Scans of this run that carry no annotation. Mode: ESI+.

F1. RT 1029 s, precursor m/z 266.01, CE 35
strong (>30%): 249.09
medium (5-30%): 248.48
weak (<5%): 162.93 180.14

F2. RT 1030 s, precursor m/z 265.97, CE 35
strong (>30%): 249.00
weak (<5%): 180.12

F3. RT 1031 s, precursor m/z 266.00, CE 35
strong (>30%): 249.00
weak (<5%): 180.05

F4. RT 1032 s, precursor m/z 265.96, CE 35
strong (>30%): 249.00
weak (<5%): 179.99

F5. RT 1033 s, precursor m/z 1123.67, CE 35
strong (>30%): 1065.67 1066.61
medium (5-30%): 995.57 1067.63 1105.66 1106.69 1107.64
weak (<5%): 863.45 994.56 1037.63 1038.54 1095.70

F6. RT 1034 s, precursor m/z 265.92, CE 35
strong (>30%): 248.99
weak (<5%): 180.10

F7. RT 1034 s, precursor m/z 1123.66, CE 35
strong (>30%): 1065.66 1066.61
medium (5-30%): 994.62 995.70 1067.69 1105.70 1106.72
weak (<5%): 1037.61 1038.68 1095.76 1096.70 1107.71

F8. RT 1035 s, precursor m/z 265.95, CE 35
strong (>30%): 249.13
weak (<5%): 180.17

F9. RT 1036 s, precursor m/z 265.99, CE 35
strong (>30%): 249.04
weak (<5%): 180.09

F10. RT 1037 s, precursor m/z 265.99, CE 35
strong (>30%): 249.22
medium (5-30%): 248.61
weak (<5%): 162.97 180.04

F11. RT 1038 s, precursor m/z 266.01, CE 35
strong (>30%): 249.02
weak (<5%): 180.06

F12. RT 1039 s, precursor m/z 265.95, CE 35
strong (>30%): 249.02
weak (<5%): 180.00

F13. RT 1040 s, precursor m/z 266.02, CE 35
strong (>30%): 249.09
weak (<5%): 180.07

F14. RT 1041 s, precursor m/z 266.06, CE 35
strong (>30%): 249.05
medium (5-30%): 248.39
weak (<5%): 179.99

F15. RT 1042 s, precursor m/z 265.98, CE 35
strong (>30%): 249.01
weak (<5%): 180.11

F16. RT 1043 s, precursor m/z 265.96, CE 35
strong (>30%): 249.05
weak (<5%): 180.07

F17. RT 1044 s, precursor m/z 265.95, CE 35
strong (>30%): 249.05
medium (5-30%): 248.40
weak (<5%): 180.11

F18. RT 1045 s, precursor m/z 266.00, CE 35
strong (>30%): 249.01
weak (<5%): 180.16

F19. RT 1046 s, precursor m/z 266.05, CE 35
strong (>30%): 249.05
medium (5-30%): 248.41
weak (<5%): 180.18

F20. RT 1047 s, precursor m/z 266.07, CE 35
strong (>30%): 249.08
weak (<5%): 180.13

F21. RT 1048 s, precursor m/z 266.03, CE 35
strong (>30%): 248.99
weak (<5%): 180.10

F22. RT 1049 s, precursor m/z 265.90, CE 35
strong (>30%): 249.12
weak (<5%): 180.11

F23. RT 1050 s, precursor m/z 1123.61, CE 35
strong (>30%): 1065.65 1066.65
medium (5-30%): 994.55 1067.70 1105.65 1106.66 1107.65
weak (<5%): 863.49 995.54 1037.58 1038.65 1095.57

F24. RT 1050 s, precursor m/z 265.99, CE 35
strong (>30%): 249.05
weak (<5%): 180.05

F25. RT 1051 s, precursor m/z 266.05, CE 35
strong (>30%): 249.06
medium (5-30%): 248.46
weak (<5%): 180.09

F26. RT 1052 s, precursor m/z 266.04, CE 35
strong (>30%): 249.00
weak (<5%): 180.02

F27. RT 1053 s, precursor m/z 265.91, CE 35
strong (>30%): 249.04
weak (<5%): 180.05

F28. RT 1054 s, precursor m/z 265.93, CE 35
strong (>30%): 249.05
weak (<5%): 180.12

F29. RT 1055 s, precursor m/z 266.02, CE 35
strong (>30%): 249.14
weak (<5%): 180.05

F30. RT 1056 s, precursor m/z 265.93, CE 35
strong (>30%): 249.01
weak (<5%): 179.98

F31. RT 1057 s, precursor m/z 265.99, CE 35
strong (>30%): 249.03
weak (<5%): 180.11

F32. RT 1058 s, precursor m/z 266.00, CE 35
strong (>30%): 249.04

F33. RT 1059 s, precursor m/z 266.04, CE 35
strong (>30%): 249.07
medium (5-30%): 248.44

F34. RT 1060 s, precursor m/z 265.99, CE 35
strong (>30%): 249.07
weak (<5%): 180.14

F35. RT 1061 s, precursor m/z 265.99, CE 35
strong (>30%): 249.05

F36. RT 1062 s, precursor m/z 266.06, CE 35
strong (>30%): 249.04
weak (<5%): 180.00

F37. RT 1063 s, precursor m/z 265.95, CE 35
strong (>30%): 249.02

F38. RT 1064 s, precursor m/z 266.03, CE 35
strong (>30%): 249.06
weak (<5%): 180.00

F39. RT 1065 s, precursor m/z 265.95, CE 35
strong (>30%): 249.04

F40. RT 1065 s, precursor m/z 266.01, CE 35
strong (>30%): 249.04

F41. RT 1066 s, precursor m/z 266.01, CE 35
strong (>30%): 249.00
weak (<5%): 180.15

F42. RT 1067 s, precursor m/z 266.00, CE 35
strong (>30%): 249.19
medium (5-30%): 248.56
weak (<5%): 180.07

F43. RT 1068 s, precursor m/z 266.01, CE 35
strong (>30%): 249.04
weak (<5%): 180.20

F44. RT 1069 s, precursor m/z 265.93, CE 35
strong (>30%): 249.08
medium (5-30%): 248.40
weak (<5%): 180.17

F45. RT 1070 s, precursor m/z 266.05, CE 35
strong (>30%): 249.03

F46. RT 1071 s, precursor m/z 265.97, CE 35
strong (>30%): 249.00

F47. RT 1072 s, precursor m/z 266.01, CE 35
strong (>30%): 249.09

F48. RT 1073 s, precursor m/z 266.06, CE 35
strong (>30%): 249.01

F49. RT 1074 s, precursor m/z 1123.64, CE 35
strong (>30%): 1065.63 1066.64
medium (5-30%): 994.56 1067.62 1105.68 1106.65
weak (<5%): 863.41 864.49 995.61 1037.61 1038.67 1095.55 1096.74 1107.65

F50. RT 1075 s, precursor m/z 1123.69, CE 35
strong (>30%): 1065.64 1066.66
medium (5-30%): 994.55 995.58 1067.71 1105.64 1106.72 1107.69
weak (<5%): 863.64 1037.53 1038.60 1039.70 1095.63

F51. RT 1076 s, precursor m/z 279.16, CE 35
strong (>30%): 262.09
medium (5-30%): 180.10 263.14
weak (<5%): 163.01

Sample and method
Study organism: Lotus japonicus
Mass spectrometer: LTQ-FT (Thermo Fisher Scientific)
Sample: organism: Lotus japonicus; tissue: leaf; ecotype: B-129
Data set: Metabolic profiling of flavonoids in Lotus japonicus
